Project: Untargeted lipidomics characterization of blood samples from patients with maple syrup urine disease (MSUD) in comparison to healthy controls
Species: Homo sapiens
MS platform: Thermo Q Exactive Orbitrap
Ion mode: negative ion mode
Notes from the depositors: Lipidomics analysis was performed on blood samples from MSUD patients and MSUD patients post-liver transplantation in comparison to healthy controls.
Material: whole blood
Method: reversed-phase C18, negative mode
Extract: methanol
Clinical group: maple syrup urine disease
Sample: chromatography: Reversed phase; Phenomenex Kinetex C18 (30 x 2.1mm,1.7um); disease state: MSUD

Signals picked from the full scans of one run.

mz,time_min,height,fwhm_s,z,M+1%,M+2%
653.5365,4.02,2.6e4,45,-,-,-
343.1402,4.02,1.9e4,5,-,-,-
520.3516,4.02,4.6e4,40,-,-,-
953.8587,4.02,3.1e4,13,-,-,-
231.1236,4.02,1.9e4,4,-,-,-
367.2326,4.03,2.8e4,10,-,-,-
315.2542,4.03,2.3e4,11,-,-,-
299.1869,4.03,2.1e4,2,-,-,-
652.1375,4.03,2.0e4,4,-,-,-
283.1553,4.03,1.8e4,5,-,-,-
793.5831,4.03,1.7e4,3,-,-,-
342.1996,4.05,3.8e4,56,-,-,-
385.1017,4.05,2.8e4,46,-,-,-
595.5428,4.05,2.6e4,13,-,-,-
571.3493,4.05,1.7e4,7,-,-,-
392.3086,4.05,3.5e4,46,-,-,-
193.8534,4.05,2.4e4,15,-,-,-
367.2618,4.06,4.4e4,30,-,-,-
198.1129,4.06,1.8e4,6,-,-,-
203.9995,4.07,2.2e4,7,-,-,-
481.3023,4.08,2.9e4,31,-,-,-
311.1839,4.08,2.7e4,44,-,-,-
341.2232,4.08,1.8e4,7,-,-,-
701.5365,4.08,1.7e4,2,-,-,-
227.0147,4.09,2.6e4,46,-,-,-
259.1553,4.09,2.3e4,2,-,-,-
885.5512,4.09,2.2e4,11,-,-,-
557.3337,4.09,2.1e4,6,-,-,-
403.2643,4.10,9.1e4,49,1,32,-
283.1190,4.10,2.1e4,5,-,-,-
214.1526,4.10,1.8e4,4,-,-,-
699.4770,4.10,6.3e4,52,-,-,-
417.3407,4.10,4.7e4,43,-,-,-
200.8583,4.10,2.6e4,17,-,-,-
627.5208,4.10,2.4e4,11,-,-,-
461.3329,4.13,4.0e4,47,-,-,-
674.2197,4.13,3.8e4,37,-,-,-
759.4997,4.13,3.0e4,42,-,-,-
268.1558,4.13,2.5e4,44,-,-,-
411.0944,4.14,4.2e4,28,-,-,-
425.1101,4.14,3.2e4,44,-,-,-
651.5211,4.14,2.8e4,24,-,-,-
642.5756,4.14,2.7e4,29,-,-,-
535.3593,4.14,2.6e4,22,-,-,-
875.6700,4.14,2.1e4,2,-,-,-
365.2662,4.14,1.5e5,66,-,-,-
295.2071,4.14,4.4e4,28,-,-,-
312.2990,4.14,2.7e4,22,-,-,-
681.5314,4.14,2.4e4,32,-,-,-
373.1871,4.14,2.3e4,7,-,-,-
515.3899,4.14,2.0e4,16,-,-,-
200.0922,4.14,1.8e4,7,-,-,-
585.5289,4.15,1.2e5,25,1,43,-
613.5604,4.15,7.9e4,28,1,42,-
450.2969,4.15,2.9e4,37,-,-,-
470.2613,4.15,2.4e4,16,-,-,-
555.2207,4.15,2.3e4,11,-,-,-
297.0472,4.15,2.2e4,17,-,-,-
300.1527,4.15,1.8e4,6,-,-,-
313.1300,4.15,1.8e4,6,-,-,-
275.1503,4.15,1.6e4,3,-,-,-
329.2885,4.16,2.0e5,54,1,24,-
677.5517,4.16,3.7e4,33,-,-,-
613.3963,4.16,2.6e4,16,-,-,-
339.2207,4.16,2.2e4,33,-,-,-
483.1522,4.16,2.2e4,4,-,-,-
178.9774,4.16,2.5e4,22,-,-,-
534.3547,4.16,2.3e4,16,-,-,-
835.5327,4.16,2.2e4,11,-,-,-
271.1554,4.16,1.8e4,7,-,-,-
283.2583,4.17,7.3e4,5,-,-,-
437.2909,4.17,2.2e4,4,-,-,-
366.2698,4.17,3.4e4,61,-,-,-
397.2447,4.17,2.6e4,13,-,-,-
539.3261,4.17,1.7e4,5,-,-,-
339.1790,4.18,2.4e4,47,-,-,-
215.1649,4.18,1.8e4,2,-,-,-
665.3560,4.19,3.9e4,56,-,-,-
765.5279,4.19,2.8e4,10,-,-,-
439.1255,4.19,2.6e4,17,-,-,-
701.5374,4.19,1.8e4,4,-,-,-
210.9494,4.20,3.3e4,45,-,-,-
135.8935,4.20,2.7e4,21,-,-,-
512.3615,4.20,2.6e4,14,-,-,-
428.8739,4.20,2.4e4,14,-,-,-
298.2471,4.20,1.9e4,4,-,-,-
536.3812,4.22,4.5e4,47,-,-,-
459.2258,4.22,2.8e4,13,-,-,-
132.8666,4.22,2.3e4,3,-,-,-
305.2486,4.22,2.2e4,6,-,-,-
283.2797,4.22,2.1e4,3,-,-,-
218.8761,4.22,3.2e4,48,-,-,-
691.5196,4.22,3.1e4,26,-,-,-
143.8673,4.22,1.8e4,4,-,-,-
511.3585,4.23,5.4e4,36,-,-,-
290.9691,4.24,2.4e4,8,-,-,-
283.1554,4.24,1.8e4,4,-,-,-
303.1451,4.24,1.6e4,3,-,-,-
445.2411,4.24,1.6e4,3,-,-,-
389.1822,4.26,2.1e4,19,-,-,-
